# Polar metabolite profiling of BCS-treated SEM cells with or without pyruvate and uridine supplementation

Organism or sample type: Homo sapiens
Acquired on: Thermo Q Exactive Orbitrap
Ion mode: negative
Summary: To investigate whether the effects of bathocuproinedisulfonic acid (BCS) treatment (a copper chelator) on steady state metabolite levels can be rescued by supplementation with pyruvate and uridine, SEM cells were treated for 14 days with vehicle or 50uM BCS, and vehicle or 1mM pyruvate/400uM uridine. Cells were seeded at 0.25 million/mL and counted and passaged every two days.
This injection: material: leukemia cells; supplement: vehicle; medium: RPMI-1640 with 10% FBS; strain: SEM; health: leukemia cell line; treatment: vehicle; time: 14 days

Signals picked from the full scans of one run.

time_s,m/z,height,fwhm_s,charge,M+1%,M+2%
140,254.698,1.9e5,5,3,24,-
140,549.950,1.9e5,5,1,39,-
140,131.071,1.8e5,12,-,-,-
140,232.024,1.8e5,3,-,-,-
140,373.991,1.7e5,4,-,-,-
140,199.007,1.7e5,15,-,-,-
140,241.144,1.4e5,5,-,-,-
140,461.041,1.2e5,4,1,40,-
140,237.134,1.2e5,4,-,-,-
140,429.022,1.1e5,6,-,-,-
140,219.023,1.1e5,7,-,-,-
140,435.033,1.0e5,5,-,-,-
140,362.994,9.3e4,4,-,-,-
140,306.967,9.0e4,6,-,-,-
140,522.236,8.7e4,6,-,-,-
140,215.129,8.6e4,6,-,-,-
140,259.984,7.4e4,4,-,-,-
140,139.076,7.3e4,22,-,-,-
140,172.958,7.1e4,6,-,-,-
140,149.061,7.0e4,9,-,-,-
140,201.077,6.9e4,18,-,-,-
140,261.134,5.9e4,4,-,-,-
140,257.176,5.9e4,6,-,-,-
140,454.967,5.7e4,3,-,-,-
142,143.071,2.4e5,90,-,-,-
142,243.160,1.2e5,3,-,-,-
142,742.955,9.1e4,8,-,-,-
142,200.129,6.2e4,8,-,-,-
142,221.155,6.1e4,3,-,-,-
143,93.034,2.7e5,48,-,-,-
146,258.921,5.5e4,12,-,-,-
146,172.991,1.3e5,14,-,-,-
146,146.025,1.1e5,24,-,-,-
146,169.098,9.5e4,63,-,-,-
146,166.015,8.4e4,6,-,-,-
146,198.954,7.7e4,12,-,-,-
146,148.985,6.1e4,9,-,-,-
146,728.562,6.0e4,14,-,-,-
146,746.563,5.5e4,6,-,-,-
148,187.061,1.3e5,29,-,-,-
148,148.945,8.4e4,9,-,-,-
148,100.985,7.8e4,30,-,-,-
148,96.999,6.2e4,32,-,-,-
148,154.087,5.9e4,9,-,-,-
148,241.119,5.8e4,11,-,-,-
149,171.012,8.8e4,8,-,-,-
149,284.956,6.6e4,9,-,-,-
151,151.040,4.3e5,39,-,-,-
151,148.988,2.1e5,11,-,-,-
151,133.087,6.5e4,24,-,-,-
153,137.024,1.6e5,29,-,-,-
153,112.987,9.4e4,30,-,-,-
153,396.947,8.9e4,4,-,-,-
153,136.016,8.0e4,18,-,-,-
153,115.004,7.0e4,24,-,-,-
153,145.014,6.2e4,12,-,-,-
154,381.981,1.2e6,14,1,18,9
154,182.987,3.6e5,15,-,-,-
154,222.973,1.1e5,18,-,-,-
154,103.040,5.8e4,12,-,-,-
154,194.007,5.4e4,9,-,-,-
155,337.991,6.1e4,10,-,-,-
156,178.984,5.8e5,23,-,-,-
156,178.928,2.2e5,18,-,-,-
156,120.994,6.8e4,9,-,-,-
156,145.123,6.7e4,20,-,-,-
156,173.018,5.8e4,15,-,-,-
156,290.990,5.3e4,12,-,-,-
157,148.988,3.1e5,12,-,-,-
157,605.971,1.7e5,14,-,-,-
157,148.945,1.3e5,9,-,-,-
157,261.149,1.3e5,9,1,20,-
157,123.009,9.5e4,33,-,-,-
157,130.017,9.4e4,33,-,-,-
157,163.061,8.3e4,26,-,-,-
157,127.040,7.6e4,29,-,-,-
157,173.045,6.5e4,14,-,-,-
157,93.001,6.3e4,8,-,-,-
159,171.066,1.6e5,84,-,-,-
159,74.991,1.4e5,60,-,-,-
159,410.960,7.9e4,17,-,-,-
159,170.028,6.3e4,8,-,-,-
159,223.134,6.0e4,9,-,-,-
159,299.044,5.5e4,8,-,-,-
159,230.986,5.4e4,18,-,-,-
159,139.076,5.4e4,9,-,-,-
160,179.055,2.7e5,20,-,-,-
160,149.042,1.6e5,15,-,-,-
160,157.051,1.4e5,36,-,-,-
160,92.022,1.1e5,38,-,-,-
160,135.971,1.0e5,26,-,-,-
160,166.040,6.9e4,26,-,-,-
160,194.006,6.7e4,11,-,-,-
160,93.019,6.1e4,14,-,-,-
162,115.040,4.2e5,190,-,-,-
162,179.003,2.0e5,23,-,-,-
162,149.002,1.3e5,6,-,-,-
162,133.017,8.6e4,20,-,-,-
162,398.970,7.6e4,9,-,-,-
162,396.947,7.3e4,6,-,-,-
162,116.014,7.0e4,17,-,-,-
162,123.045,6.5e4,15,-,-,-
163,173.002,2.1e5,18,-,-,-
163,148.946,1.4e5,9,-,-,-
163,153.092,5.9e4,14,-,-,-
165,261.937,1.1e6,15,1,8,-
165,83.014,2.0e5,11,-,-,-
165,96.970,1.2e5,81,-,-,-
165,170.009,1.1e5,8,-,-,-
165,200.002,1.0e5,17,-,-,-
165,435.033,8.7e4,15,-,-,-
165,149.009,8.1e4,9,-,-,-
165,113.024,6.9e4,30,-,-,-
165,141.056,6.2e4,26,-,-,-
165,117.056,6.1e4,21,-,-,-
165,258.171,5.9e4,5,-,-,-
165,244.985,5.8e4,5,-,-,-
165,221.082,5.4e4,6,-,-,-
166,446.920,6.0e4,33,-,-,-
166,126.012,9.7e5,17,1,9,38
166,98.025,1.2e5,39,-,-,-
166,389.986,9.4e4,18,-,-,-
166,534.994,8.9e4,4,-,-,-
166,138.990,7.3e4,8,-,-,-
166,501.922,5.5e4,17,-,-,-
166,344.980,5.4e4,11,-,-,-
168,192.067,2.1e5,33,-,-,-
168,310.003,2.0e5,14,-,-,-
168,223.980,1.7e5,50,-,-,-
168,549.950,1.6e5,20,-,-,-
168,121.983,1.4e5,36,-,-,-
168,484.926,1.4e5,41,-,-,-
168,440.954,1.2e5,48,-,-,-
168,137.940,7.0e4,21,-,-,-
168,508.945,6.6e4,15,-,-,-
168,93.019,6.5e4,17,-,-,-
168,351.965,6.4e4,9,-,-,-
168,114.019,6.0e4,33,-,-,-
168,715.930,6.0e4,6,-,-,-
168,337.980,6.0e4,9,-,-,-
168,213.150,6.0e4,8,-,-,-
168,154.015,6.0e4,12,-,-,-
169,178.928,2.3e5,18,-,-,-
169,413.942,2.2e5,15,1,18,-
169,179.058,1.5e5,6,-,-,-
169,384.963,8.8e4,14,-,-,-
169,219.969,8.6e4,8,-,-,-
169,112.988,6.6e4,6,-,-,-
169,222.894,6.3e4,20,-,-,-
171,468.953,1.2e6,44,1,23,-
171,72.009,1.0e5,9,-,-,-
171,285.207,6.1e4,8,-,-,-
171,518.931,5.4e4,12,-,-,-
172,224.978,8.9e5,56,-,-,-
172,149.000,3.8e5,50,-,-,-
172,148.999,2.8e5,38,-,-,-
172,429.022,9.6e4,15,-,-,-
172,123.009,9.5e4,14,-,-,-
172,151.998,9.1e4,18,-,-,-
172,144.030,7.7e4,21,-,-,-
172,257.981,7.6e4,4,-,-,-
172,173.045,7.2e4,11,-,-,-
172,103.040,7.2e4,20,-,-,-
172,163.077,7.1e4,35,-,-,-
172,194.997,7.1e4,6,-,-,-
172,550.953,6.3e4,12,-,-,-
172,223.134,5.4e4,9,-,-,-
174,179.000,6.1e5,66,-,-,-
174,122.007,5.4e5,54,-,-,-
174,195.004,5.2e5,73,-,-,-
174,179.055,2.5e5,11,-,-,-
174,149.042,1.6e5,24,-,-,-
174,178.051,1.4e5,20,-,-,-
174,500.920,1.3e5,36,-,-,-
174,163.985,1.1e5,33,-,-,-
174,199.134,8.2e4,9,-,-,-
175,714.928,2.4e5,24,1,24,-
175,222.970,1.6e5,23,-,-,-
175,137.036,1.4e5,48,-,-,-
175,470.949,1.3e5,39,-,-,-
175,222.973,1.1e5,23,-,-,-
175,89.027,1.0e5,27,-,-,-
175,84.009,9.4e4,14,-,-,-
175,220.147,7.0e4,5,-,-,-
175,223.070,5.6e4,12,-,-,-
176,448.966,1.3e6,53,-,-,-
177,122.995,5.2e5,57,-,-,-
177,149.994,3.2e5,69,-,-,-
177,442.932,2.7e5,24,-,-,-
177,179.003,2.2e5,20,-,-,-
177,190.054,2.2e5,27,-,-,-
177,149.002,1.5e5,15,-,-,-
177,434.070,9.9e4,27,-,-,-
177,250.144,9.8e4,24,-,-,-
177,179.005,9.5e4,11,-,-,-
177,133.017,9.5e4,17,-,-,-
177,221.022,7.2e4,6,-,-,-
177,196.007,6.5e4,11,-,-,-
177,165.989,5.7e4,8,-,-,-
177,370.972,5.7e4,5,-,-,-
